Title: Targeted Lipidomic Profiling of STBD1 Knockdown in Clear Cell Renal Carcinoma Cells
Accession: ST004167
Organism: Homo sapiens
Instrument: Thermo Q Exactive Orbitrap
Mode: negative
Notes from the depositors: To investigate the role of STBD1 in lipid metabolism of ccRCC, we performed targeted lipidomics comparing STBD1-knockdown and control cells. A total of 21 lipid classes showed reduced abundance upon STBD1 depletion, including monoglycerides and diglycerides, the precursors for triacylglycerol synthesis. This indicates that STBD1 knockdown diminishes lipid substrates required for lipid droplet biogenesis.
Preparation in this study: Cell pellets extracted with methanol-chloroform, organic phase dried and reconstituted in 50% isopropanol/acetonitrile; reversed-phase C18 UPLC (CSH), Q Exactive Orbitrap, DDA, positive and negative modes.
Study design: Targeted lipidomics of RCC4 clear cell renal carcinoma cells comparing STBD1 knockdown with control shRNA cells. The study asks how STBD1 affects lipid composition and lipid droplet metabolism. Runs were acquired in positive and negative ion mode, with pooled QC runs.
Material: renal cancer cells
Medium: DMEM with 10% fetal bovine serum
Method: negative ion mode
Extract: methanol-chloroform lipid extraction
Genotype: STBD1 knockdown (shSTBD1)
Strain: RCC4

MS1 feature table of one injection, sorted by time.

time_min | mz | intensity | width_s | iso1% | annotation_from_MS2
10.66 | 772.5862 | 3.1e5 | 11 | 44 | C43H83NO8P-
10.66 | 890.5661 | 2.3e5 | 16 | 51 |
10.69 | 968.5820 | 6.3e5 | 16 | 53 |
10.74 | 820.5865 | 7.7e5 | 8 | 47 | PE 42:5, C47H84NO8P [M-H]-
10.74 | 802.5749 | 3.9e5 | 8 | 53 |
10.74 | 1036.5692 | 2.2e5 | 18 | 66 |
10.77 | 610.5418 | 5.4e6 | 8 | 42 | C37H72NO5-
10.77 | 600.5132 | 1.9e6 | 6 | 41 |
10.77 | 627.5321 | 4.0e5 | 8 | 48 |
10.80 | 718.5395 | 1.5e6 | 8 | 41 | PE 34:0, C39H78NO8P [M-H]-
10.80 | 786.5273 | 2.1e5 | 8 | 53 |
10.85 | 826.6420 | 8.9e5 | 6 | 57 | C47H88NO10-
10.85 | 817.6161 | 5.2e5 | 8 | 56 |
10.88 | 752.5599 | 2.3e6 | 10 | 46 | C43H79NO7P-
10.88 | 1466.9097 | 2.2e6 | 6 | 84 |
10.88 | 800.6261 | 1.7e6 | 8 | 51 | C45H86NO10-
10.88 | 790.5980 | 1.2e6 | 8 | 47 |
10.88 | 820.5481 | 2.4e5 | 15 | 47 | C44H80NNaO9P-
10.90 | 744.5555 | 4.1e7 | 8 | 45 |
10.90 | 1490.1159 | 7.4e5 | 8 | 87 |
10.90 | 802.5145 | 3.1e5 | 13 | 52 |
10.93 | 812.5428 | 3.8e6 | 11 | 44 |
10.93 | 770.5708 | 3.6e6 | 10 | 51 |
10.93 | 714.5448 | 9.8e5 | 12 | 48 | C40H78NO7P [M-H]-
10.93 | 880.5303 | 8.9e5 | 13 | 55 |
10.93 | 1512.0980 | 4.0e5 | 8 | 89 |
10.93 | 838.5583 | 3.5e5 | 18 | 40 | C44H82NNaO10P-
10.93 | 744.4860 | 2.8e5 | 8 | 44 |
10.93 | 874.5137 | 2.3e5 | 10 | 45 |
10.93 | 636.5572 | 2.2e5 | 8 | 57 |
10.93 | 782.5708 | 2.1e5 | 8 | 51 |
10.96 | 1263.8306 | 2.4e6 | 8 | 74 |
10.96 | 948.5172 | 3.4e5 | 15 | - |
10.96 | 794.5715 | 2.7e5 | 8 | 39 | PE 40:4, C45H82NO8P [M-H]-
10.98 | 852.6576 | 1.2e6 | 8 | 53 | C49H90NO10-
10.98 | 842.6283 | 8.2e5 | 7 | 60 |
10.98 | 1331.8183 | 3.5e5 | 7 | 69 |
10.98 | 869.6487 | 2.1e5 | 7 | 62 |
11.04 | 826.6420 | 5.2e5 | 8 | 57 | C47H88NO10-
11.09 | 676.5566 | 3.8e5 | 6 | 37 |
11.09 | 754.5714 | 2.8e5 | 24 | 46 | C43H82NO7P [M-H]-
11.17 | 612.5578 | 2.0e6 | 7 | 44 |
11.17 | 602.5293 | 1.1e6 | 7 | 40 |
11.17 | 629.5481 | 4.9e5 | 7 | 40 |
11.17 | 726.5357 | 3.6e5 | 7 | 50 |
11.17 | 688.5892 | 3.1e5 | 8 | 49 |
11.20 | 1178.7786 | 3.4e6 | 7 | 69 | C61H112NO20-
11.20 | 1246.7657 | 8.8e5 | 7 | 62 |
11.20 | 778.5763 | 6.1e5 | 8 | 47 | C45H81NO7P-
11.20 | 1168.7500 | 5.8e5 | 7 | 68 |
11.20 | 1468.9260 | 3.1e5 | 8 | 99 |
11.20 | 846.6246 | 2.7e5 | 16 | 50 | PC 37:1, C45H88NO8P [M+HCOO]-
11.20 | 1314.7530 | 2.5e5 | 7 | 69 |
11.23 | 752.5605 | 7.6e5 | 10 | 46 | C43H80NO7P [M-H]-
11.23 | 816.6131 | 4.8e5 | 16 | 50 | C44H86NO7P [M+HCOO]-
11.26 | 802.6423 | 9.5e5 | 8 | 52 | C45H88NO10-
11.26 | 1152.7632 | 8.0e5 | 7 | 65 |
11.26 | 828.6581 | 6.1e5 | 7 | 58 |
11.26 | 1220.7500 | 2.2e5 | 7 | 62 |
11.28 | 1265.8468 | 3.4e5 | 7 | 73 |
11.31 | 804.5924 | 1.9e6 | 8 | 51 | C47H83NO7P-
11.31 | 872.5787 | 3.5e5 | 8 | 55 | C48H84NNaO9P-
11.34 | 792.6132 | 1.4e6 | 18 | 46 |
11.37 | 860.5999 | 2.3e5 | 15 | 57 |
11.40 | 840.6575 | 1.1e6 | 7 | 54 | C48H90NO10-
11.40 | 872.6834 | 5.1e5 | 8 | 55 |
11.40 | 830.6291 | 4.0e5 | 7 | 55 |
11.42 | 702.5447 | 1.0e6 | 10 | 44 | C39H78NO7P [M-H]-
11.42 | 886.6158 | 3.1e5 | 16 | 50 |
11.45 | 818.6287 | 1.7e6 | 16 | 49 |
11.45 | 758.5712 | 3.6e5 | 13 | 45 | PE 37:1, C42H82NO8P [M-H]-
11.45 | 814.6421 | 2.3e5 | 6 | 64 |
11.48 | 754.5759 | 5.6e5 | 21 | 48 | C43H82NO7P [M-H]-
11.48 | 796.5862 | 2.5e5 | 10 | 48 | C45H84NO8P [M-H]-
11.48 | 854.6734 | 2.3e5 | 13 | 49 | C49H92NO10-
11.50 | 728.5605 | 1.2e7 | 10 | 47 | C41H79NO7P-
11.50 | 1016.7256 | 5.9e6 | 8 | 63 | C55H102NO15-
11.50 | 796.5482 | 1.7e6 | 11 | 48 |
11.50 | 1084.7126 | 1.3e6 | 8 | 63 |
11.50 | 1006.6968 | 1.1e6 | 8 | 70 |
11.50 | 293.1760 | 6.9e5 | 240 | - | C17H25O4-
11.50 | 970.7199 | 6.1e5 | 8 | 66 |
11.50 | 864.5352 | 6.0e5 | 11 | 50 |
11.50 | 806.6084 | 5.8e5 | 8 | 54 |
11.50 | 1152.7010 | 3.4e5 | 8 | 68 |
11.50 | 932.5225 | 3.3e5 | 11 | 55 |
11.50 | 1033.7162 | 2.4e5 | 7 | 53 |
11.50 | 473.2829 | 2.2e5 | 23 | 29 |
11.53 | 990.7099 | 1.8e6 | 8 | 59 | C53H100NO15-
11.53 | 980.6814 | 3.1e5 | 8 | 58 |
11.53 | 778.5765 | 2.1e5 | 8 | 53 | C45H81NO7P-
11.56 | 1058.6970 | 4.2e5 | 8 | 65 |
11.58 | 704.5603 | 9.6e5 | 10 | 41 |
11.61 | 857.6758 | 4.0e6 | 10 | 52 | SM 42:2;O2, C47H93N2O6P [M+HCOO]-
11.61 | 1180.7939 | 6.8e5 | 8 | 69 | C61H114NO20-
11.61 | 657.5126 | 4.7e5 | 8 | 39 |
11.61 | 870.6235 | 3.4e5 | 14 | 52 | PS 42:2, C48H90NO10P [M-H]-
11.64 | 925.6634 | 7.3e5 | 11 | 55 |
11.64 | 993.6506 | 2.9e5 | 11 | 64 |
11.64 | 1154.7783 | 2.4e5 | 8 | 59 | C59H112NO20-
